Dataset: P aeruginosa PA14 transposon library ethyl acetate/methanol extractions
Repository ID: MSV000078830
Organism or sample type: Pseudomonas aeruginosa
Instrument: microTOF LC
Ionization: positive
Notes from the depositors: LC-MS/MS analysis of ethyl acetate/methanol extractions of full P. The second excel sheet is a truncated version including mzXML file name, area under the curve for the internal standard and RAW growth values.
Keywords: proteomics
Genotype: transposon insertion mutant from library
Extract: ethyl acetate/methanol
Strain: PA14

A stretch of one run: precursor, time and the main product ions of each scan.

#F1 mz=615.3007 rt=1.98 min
70.067|56,102.056|28,129.103|49,139.083|83,150.058|58,181.101|38,195.105|64,209.090|120,222.124|67,240.138|222,247.113|1000,248.117|103,249.109|38,258.108|29,286.139|56,307.736|29,323.170|28,340.132|25,341.190|39,351.160|153,352.161|42,358.142|42,369.174|199,376.156|49,466.233|70,597.277|22

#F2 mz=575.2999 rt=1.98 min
85.042|88,101.069|88,115.089|149,120.084|179,178.134|109,191.088|88,195.113|227,199.110|85,217.133|779,218.135|117,226.119|179,234.114|152,240.097|147,244.132|96,245.131|467,261.121|96,277.165|96,296.173|157,314.140|112,315.194|96,323.173|123,330.169|88,331.162|493,342.183|93,354.700|107,428.213|1000,429.215|205,430.215|91

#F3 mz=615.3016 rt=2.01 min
70.069|36,129.103|78,150.056|83,181.103|35,195.112|32,209.091|68,222.123|97,227.102|33,229.154|32,240.137|118,241.081|40,241.138|21,247.111|1000,248.116|102,249.109|41,286.142|24,323.170|42,351.164|65,352.167|22,358.146|38,369.175|136,438.224|26,466.230|27,467.232|31

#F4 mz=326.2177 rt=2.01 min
70.067|153,86.098|26,99.058|36,116.071|195,117.081|27,120.051|27,128.058|28,146.027|58,165.118|41,172.044|63,180.113|35,181.098|44,190.029|47,193.129|26,195.118|37,198.130|36,202.134|30,205.108|38,213.124|1000,214.126|79,215.134|52,222.111|36,225.089|27,229.152|61,247.130|30,251.104|32,283.070|46,322.174|27

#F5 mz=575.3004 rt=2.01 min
115.089|114,120.079|210,143.080|105,172.120|102,180.122|123,185.048|102,189.128|99,198.124|201,201.102|105,205.099|93,213.117|105,216.099|150,217.134|1000,218.132|111,226.121|434,234.103|114,244.132|111,245.130|410,272.142|126,315.128|120,331.160|916,373.193|105,380.208|150,428.210|764,429.218|317,525.160|117,555.846|120,575.296|96

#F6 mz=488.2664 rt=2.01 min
110.071|82,116.071|101,120.082|183,129.062|82,129.110|77,140.100|80,147.076|228,179.088|80,181.055|90,187.109|90,215.113|90,217.132|382,218.138|151,227.104|146,229.153|308,244.127|963,245.131|525,246.129|93,259.116|90,283.166|82,289.161|82,324.158|80,341.183|1000,342.184|109,366.134|85,436.181|85,450.149|85,454.243|88

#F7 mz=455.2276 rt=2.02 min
70.065|85,84.043|64,86.098|81,110.071|95,147.087|62,157.069|64,167.083|250,169.121|75,178.824|85,180.062|72,181.095|253,195.078|128,198.130|64,202.125|60,209.117|122,211.149|112,213.124|66,215.140|1000,216.148|81,223.076|75,224.124|81,226.123|85,243.110|83,253.179|77,257.119|66,292.128|70,338.127|60,345.682|75

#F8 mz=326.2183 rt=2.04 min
70.065|133,72.077|30,84.081|36,86.097|92,94.063|28,98.060|123,115.089|27,116.072|125,138.115|32,141.097|44,146.028|35,155.110|27,172.048|47,172.120|28,181.098|66,183.152|97,185.170|31,190.059|31,207.103|26,209.094|26,213.123|1000,214.125|143,215.135|110,229.153|117,233.126|27,236.113|27,306.183|26,322.157|32

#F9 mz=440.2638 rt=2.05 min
70.067|83,116.063|64,125.071|64,126.055|90,130.081|55,167.083|132,175.127|56,183.148|250,195.075|203,196.061|233,197.073|64,211.146|177,212.103|1000,213.098|158,214.094|68,215.135|75,216.134|51,221.091|49,229.151|266,230.116|145,244.164|52,264.143|54,286.176|68,310.137|91,326.205|175,327.170|247,328.164|97,378.135|55

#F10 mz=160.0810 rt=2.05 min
77.040|875,91.050|484,95.048|375,105.070|578,116.058|484,117.053|859,118.065|1000,120.044|359,130.065|406,132.048|516,132.100|359

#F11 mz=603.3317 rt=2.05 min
72.072|42,120.079|38,130.049|67,136.073|75,143.119|40,147.076|112,169.134|85,185.091|34,187.102|39,189.084|34,197.126|196,198.126|34,215.151|36,233.126|58,244.128|1000,245.129|185,261.125|126,262.099|36,271.081|35,338.139|38,341.169|51,341.770|39,360.189|91,407.201|48,408.218|56,439.128|35,504.239|89,505.261|36

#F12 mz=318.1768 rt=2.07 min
68.049|71,70.067|142,84.080|362,98.060|122,120.079|209,125.070|89,129.093|110,130.064|183,135.091|96,143.057|75,146.100|75,147.112|333,153.103|112,163.085|122,165.094|75,173.125|73,181.100|315,203.113|71,216.133|81,217.137|150,227.117|494,244.161|362,255.118|138,256.118|75,283.149|98,286.177|71,300.168|1000,301.178|268

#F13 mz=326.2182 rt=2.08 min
70.060|70,86.095|228,98.984|38,116.070|86,136.070|35,138.130|50,149.073|51,151.025|44,165.138|41,167.081|35,172.039|166,180.118|36,181.092|71,183.150|267,184.147|48,190.032|59,195.073|43,202.197|41,209.089|61,211.146|78,213.122|1000,214.129|79,215.138|94,229.157|70,272.155|45,276.169|61,279.169|38,322.177|57

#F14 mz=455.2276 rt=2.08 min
70.068|118,113.067|129,130.042|77,136.078|85,155.118|79,167.076|74,169.137|77,181.095|104,183.094|137,187.100|74,196.063|71,201.075|77,209.098|178,211.142|236,213.086|112,215.140|1000,217.028|74,226.113|71,229.066|79,241.075|96,243.118|107,276.099|112,323.210|77,341.228|123,350.176|121,360.213|79,362.144|96,383.190|85

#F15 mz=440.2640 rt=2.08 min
70.065|154,84.081|62,116.069|57,167.077|183,168.063|59,169.136|93,183.148|285,184.113|256,186.116|64,195.076|154,196.060|224,210.085|59,211.146|404,212.103|1000,213.091|242,225.118|69,229.152|247,230.117|174,244.131|62,264.126|71,267.128|62,270.085|57,286.145|76,308.160|136,309.152|74,310.142|109,326.184|114,327.171|174

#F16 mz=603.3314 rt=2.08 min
136.075|126,147.075|131,159.089|29,169.133|126,197.129|205,198.125|35,201.130|26,227.103|45,229.150|36,231.089|26,233.132|79,234.134|27,244.128|1000,245.131|142,261.121|113,326.167|35,342.185|28,343.187|31,360.187|76,407.193|88,457.244|30,489.164|21,504.254|54,506.234|25

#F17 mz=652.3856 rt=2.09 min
180.115|36,181.094|69,183.151|38,198.126|42,207.101|67,208.106|159,209.090|84,211.143|66,217.118|379,218.126|55,226.118|89,276.171|51,294.179|48,308.204|40,314.170|1000,315.170|191,321.188|89,322.176|160,323.173|44,326.209|35,339.201|239,340.203|81,391.233|73,419.227|42,427.252|55,436.260|37,634.354|102,635.353|46

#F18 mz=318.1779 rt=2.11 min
70.070|145,84.079|419,85.066|92,86.103|85,95.056|78,102.051|88,105.067|83,120.079|154,125.072|244,128.051|83,128.108|114,135.091|190,147.060|114,147.110|284,153.102|147,173.133|102,181.096|398,199.100|92,203.121|168,217.128|194,227.118|505,228.117|135,244.166|483,252.824|83,255.112|223,300.171|1000,301.182|95,302.168|88

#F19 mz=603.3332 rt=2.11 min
70.064|30,136.075|47,147.076|95,169.135|108,197.128|202,227.104|63,233.130|69,244.130|1000,245.131|130,261.124|72,360.194|51,407.192|70,504.241|44

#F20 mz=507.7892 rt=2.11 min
110.072|231,155.086|79,159.088|81,181.096|110,191.083|228,208.107|93,209.096|88,217.118|1000,218.125|134,235.117|143,237.116|196,246.124|79,249.100|100,266.122|620,267.129|97,302.168|102,314.176|278,315.174|89,321.180|84,328.182|168,345.166|220,346.155|147,363.174|266,391.195|87,446.218|99,473.223|196,474.209|260,491.235|115

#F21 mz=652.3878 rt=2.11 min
180.113|61,181.097|87,195.117|26,198.123|23,207.101|22,208.108|149,209.099|34,211.143|80,217.119|405,226.121|100,276.168|90,294.181|22,296.165|34,314.171|1000,315.172|114,316.176|28,321.192|68,322.178|196,339.202|208,340.204|43,391.238|46,419.234|41,427.253|39,436.251|55,488.292|23,634.356|129,635.350|34

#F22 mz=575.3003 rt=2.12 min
115.089|70,120.080|190,197.113|61,198.118|156,199.077|73,215.141|109,216.099|143,217.135|406,218.137|122,226.116|104,229.162|95,230.115|238,231.119|129,234.122|68,244.129|88,245.128|304,246.132|119,249.041|56,295.182|76,314.139|66,323.188|76,331.161|365,342.183|78,411.160|63,428.215|1000,429.217|170,487.220|76,530.475|66

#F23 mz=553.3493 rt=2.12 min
130.049|49,147.073|97,169.136|45,170.135|34,183.149|95,195.086|66,197.126|90,211.142|314,212.108|251,213.124|69,217.118|45,227.105|102,229.151|44,231.102|43,235.086|41,244.129|1000,245.129|151,282.220|35,304.096|39,308.165|37,310.215|60,311.153|40,314.176|35,322.109|44,327.170|65,343.197|45,425.162|36,435.194|39

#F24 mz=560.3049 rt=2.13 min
86.101|46,102.051|34,124.079|21,140.072|22,141.101|23,148.064|21,158.077|51,168.063|24,169.098|67,185.096|21,195.118|23,199.114|35,203.105|151,204.106|28,211.149|36,212.107|27,217.118|1000,218.121|32,231.098|723,232.102|40,244.130|33,245.116|72,258.101|24,264.199|22,315.167|21,326.174|44,354.154|25,448.784|26

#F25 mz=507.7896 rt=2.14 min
70.067|189,110.073|345,155.094|139,181.099|202,191.081|213,195.112|168,208.108|214,209.091|172,217.117|1000,218.121|182,226.117|150,235.118|161,237.120|235,248.112|167,249.099|246,266.128|329,272.139|134,314.169|720,318.156|156,328.174|143,345.169|457,346.155|187,363.179|654,364.181|139,446.211|130,473.225|288,474.206|472,491.233|186

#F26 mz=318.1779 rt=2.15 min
70.065|107,84.081|164,102.095|66,119.068|48,120.081|135,125.072|118,128.103|63,129.093|48,130.067|147,147.116|102,153.100|101,163.085|48,181.100|179,183.094|58,185.083|48,186.090|51,199.137|50,200.073|78,210.132|51,217.133|165,227.120|417,244.165|194,245.158|84,254.126|69,255.113|214,283.148|61,300.170|1000,301.170|131

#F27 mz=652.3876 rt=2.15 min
180.111|49,183.150|35,191.086|27,198.126|29,208.107|161,209.092|43,217.117|388,218.117|32,226.117|62,244.129|35,276.171|59,277.165|33,294.188|31,295.182|26,296.163|62,314.172|1000,315.176|103,321.195|85,322.176|188,323.183|36,339.204|256,340.204|41,391.230|29,419.228|29,427.251|45,436.266|49,634.353|139,635.354|42

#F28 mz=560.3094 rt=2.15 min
86.096|32,158.086|25,169.102|22,185.094|26,199.109|35,203.102|357,204.106|38,217.119|1000,218.121|83,231.097|567,232.099|61,244.133|23,245.112|73,330.203|43

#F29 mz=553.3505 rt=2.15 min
126.053|31,130.046|32,147.077|136,167.084|28,183.148|149,184.111|37,195.102|20,197.126|27,201.125|36,211.141|273,212.104|146,227.106|33,229.154|74,230.120|25,231.096|35,241.155|21,244.129|1000,245.134|64,270.078|21,282.232|22,310.138|56,310.212|67,327.169|105,328.178|20,343.195|37,407.263|32,440.238|32

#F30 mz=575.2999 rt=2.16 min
70.067|235,101.069|80,120.080|224,121.073|96,142.122|91,147.080|148,185.092|84,187.135|73,198.121|80,216.104|78,217.130|1000,226.119|199,227.107|84,236.055|80,244.122|82,245.132|409,284.143|73,314.137|123,319.167|78,323.170|110,331.164|511,337.132|100,340.723|78,346.666|96,396.397|73,428.212|573,429.222|189,470.249|100

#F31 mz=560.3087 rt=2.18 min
70.066|69,86.097|35,120.086|27,140.072|72,159.069|23,169.096|23,185.088|39,199.104|21,203.103|300,204.102|30,211.148|25,217.119|1000,218.121|63,231.098|387,232.101|62,244.133|23,245.114|100,259.106|21,330.201|60

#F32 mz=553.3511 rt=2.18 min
70.064|21,126.053|36,130.048|33,147.078|90,183.149|105,184.147|31,197.131|26,206.132|22,211.144|265,212.113|55,227.100|36,229.150|35,244.129|1000,245.133|145,292.208|28,310.210|82,343.200|45

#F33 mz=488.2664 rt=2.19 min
68.050|124,70.068|133,84.046|94,86.087|112,120.084|266,126.061|103,139.091|97,147.075|211,154.082|106,183.141|160,189.137|100,195.114|97,197.132|227,211.131|124,212.146|112,215.132|112,216.134|103,217.134|680,227.106|248,228.125|100,243.135|166,244.129|1000,245.127|459,246.130|97,341.183|740,342.181|127,343.186|100,361.188|112

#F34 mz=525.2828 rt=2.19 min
70.065|34,86.098|31,101.069|21,115.082|63,147.078|168,149.082|23,185.102|22,187.109|21,203.129|24,211.147|49,215.142|33,217.121|32,226.122|61,227.109|115,229.153|20,244.129|1000,245.130|72,254.154|44,258.143|22,266.106|22,314.173|49,315.172|29,353.177|21,358.216|31,376.142|20,486.771|27,523.200|30

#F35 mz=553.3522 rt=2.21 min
70.066|27,147.077|132,169.133|31,183.147|128,197.126|21,211.144|254,212.142|38,227.101|55,229.153|21,244.130|1000,245.130|104,310.212|75,343.199|22,407.267|20,440.248|22

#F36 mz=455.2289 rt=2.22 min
70.064|103,84.046|138,98.061|72,116.076|50,171.060|70,180.105|56,181.098|1000,182.100|56,183.113|557,191.077|66,198.166|56,199.104|60,200.136|52,207.099|66,209.092|478,211.136|208,226.114|64,227.102|218,229.121|322,242.146|58,243.129|52,244.123|64,307.222|58,310.150|52,337.003|58,338.124|70,344.190|109,357.219|62

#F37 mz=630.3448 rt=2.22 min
120.076|21,129.101|104,130.049|53,147.076|123,155.079|22,159.097|21,186.125|20,222.125|28,227.102|46,240.131|93,241.145|23,244.130|1000,245.130|103,246.135|36,304.170|42,337.190|46,359.200|37,363.193|21,369.193|57,387.201|82,391.203|125,456.260|40,484.258|51

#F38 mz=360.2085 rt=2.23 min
71.069|74,72.082|64,86.098|105,104.052|58,106.050|64,110.058|49,154.072|74,166.078|72,175.119|45,180.105|49,182.103|56,201.102|74,208.104|89,213.118|89,217.138|45,227.111|62,229.154|1000,230.167|49,235.067|49,245.140|58,247.114|262,257.078|66,280.118|70,303.091|56,313.205|66,325.173|49,341.182|54,358.238|58

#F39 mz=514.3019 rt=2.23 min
132.098|51,155.082|276,159.078|110,169.066|52,169.134|145,187.073|106,197.129|130,213.118|64,226.133|63,229.155|89,243.138|274,244.132|121,254.155|79,256.125|234,257.133|68,261.149|77,284.125|1000,285.127|148,300.151|90,302.129|138,318.171|111,355.200|89,383.190|130,397.205|102,415.219|823,416.222|235,417.215|65,468.026|51

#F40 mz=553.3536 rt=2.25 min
147.076|110,169.134|22,183.149|103,211.144|199,212.147|28,227.104|51,244.131|1000,245.132|118,310.212|42,343.196|26

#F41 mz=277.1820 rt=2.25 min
70.065|618,71.069|205,84.044|270,86.097|477,98.062|102,102.051|63,126.053|119,130.054|238,132.048|69,147.076|255,152.082|69,153.132|65,166.062|71,169.133|332,181.133|160,183.147|1000,184.153|143,193.129|63,194.147|69,197.127|227,211.144|668,212.141|268,227.106|184,235.115|71,241.155|166,244.129|201,245.134|76,264.206|140

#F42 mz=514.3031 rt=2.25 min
72.082|52,86.093|38,98.060|43,127.088|93,132.100|104,155.081|407,159.079|39,169.133|257,173.089|41,187.072|127,197.127|259,229.151|57,243.133|215,254.146|106,256.132|157,261.146|94,284.126|578,285.127|108,286.134|42,302.133|85,318.165|109,355.202|121,369.214|68,383.194|160,397.209|85,401.205|41,415.217|1000,416.220|148

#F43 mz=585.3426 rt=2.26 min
115.085|97,118.086|94,183.148|676,184.148|159,195.074|174,198.125|328,211.145|290,213.089|230,226.119|1000,229.117|129,230.116|124,241.088|140,244.123|99,258.106|245,311.206|103,314.170|101,321.191|288,322.182|103,339.204|464,355.163|588,357.171|403,358.186|124,375.192|185,455.216|309,468.244|180,469.243|185,472.240|805,473.242|170

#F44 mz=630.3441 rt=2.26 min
129.113|51,147.078|118,156.056|31,197.127|52,209.098|40,222.124|80,223.124|49,227.106|57,229.148|37,240.130|64,243.132|31,244.129|1000,245.130|174,267.097|35,283.134|31,284.141|36,304.168|76,337.191|52,355.168|37,369.201|45,370.182|50,387.201|44,388.203|72,391.193|45,397.349|38,419.183|51,456.255|40,556.222|42

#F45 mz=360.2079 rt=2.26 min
70.066|186,84.046|41,86.097|115,104.054|40,115.021|46,132.048|41,132.100|40,138.123|47,155.118|84,165.086|37,169.121|40,181.097|127,183.146|183,199.127|34,203.077|34,212.104|34,216.096|48,217.134|34,219.143|40,223.848|51,229.155|1000,230.147|36,231.154|59,240.047|34,245.115|39,247.112|138,332.106|44,356.839|34

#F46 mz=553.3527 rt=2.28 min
70.065|39,130.049|37,147.076|156,169.133|51,183.149|108,184.153|24,211.145|267,212.142|33,227.103|40,229.156|60,244.130|1000,245.131|159,246.138|26,282.221|28,310.210|55,343.197|38,440.244|22

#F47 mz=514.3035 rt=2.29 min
70.063|38,127.088|93,129.062|39,155.081|367,156.087|51,159.076|117,169.135|201,187.070|169,197.125|278,226.121|48,229.157|55,243.135|239,244.134|38,254.150|78,256.132|209,261.143|160,284.124|871,285.127|81,300.152|46,302.139|104,303.142|42,318.170|58,355.196|40,383.192|119,397.201|70,401.211|60,415.218|1000,416.224|189

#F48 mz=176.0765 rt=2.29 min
68.013|23,89.038|20,92.058|27,104.044|26,105.040|43,120.045|66,130.066|196,134.063|47,158.061|101,159.067|1000,160.077|36,162.053|42,174.089|27

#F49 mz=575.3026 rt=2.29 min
101.069|51,106.052|46,120.082|303,127.057|42,195.115|55,198.122|81,216.100|72,217.132|550,218.131|111,226.119|314,227.105|43,234.110|222,240.136|46,244.136|67,245.129|378,246.128|80,251.094|40,313.154|51,314.140|74,315.147|54,323.167|40,331.164|353,341.179|58,342.185|101,356.153|48,428.215|1000,429.212|178,430.215|48

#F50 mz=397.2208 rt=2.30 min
83.061|65,101.069|71,114.059|52,129.099|65,155.085|117,183.149|121,191.084|69,197.115|56,199.109|54,203.096|57,206.132|67,208.104|71,211.137|84,213.090|77,220.116|65,229.154|1000,230.157|102,248.123|65,249.098|132,253.124|57,255.181|56,266.121|228,267.108|54,276.174|57,296.135|57,317.677|54,345.149|71,352.661|63

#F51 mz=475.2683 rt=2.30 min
70.062|61,98.054|70,116.076|90,126.053|85,136.075|210,143.065|61,169.135|160,171.151|72,183.146|63,186.108|61,197.129|642,198.134|73,201.129|102,227.064|82,229.157|116,233.128|1000,234.133|77,261.126|665,262.117|106,263.136|83,279.135|411,282.105|73,291.137|99,296.173|65,360.194|65,376.184|136,377.181|85,402.103|63
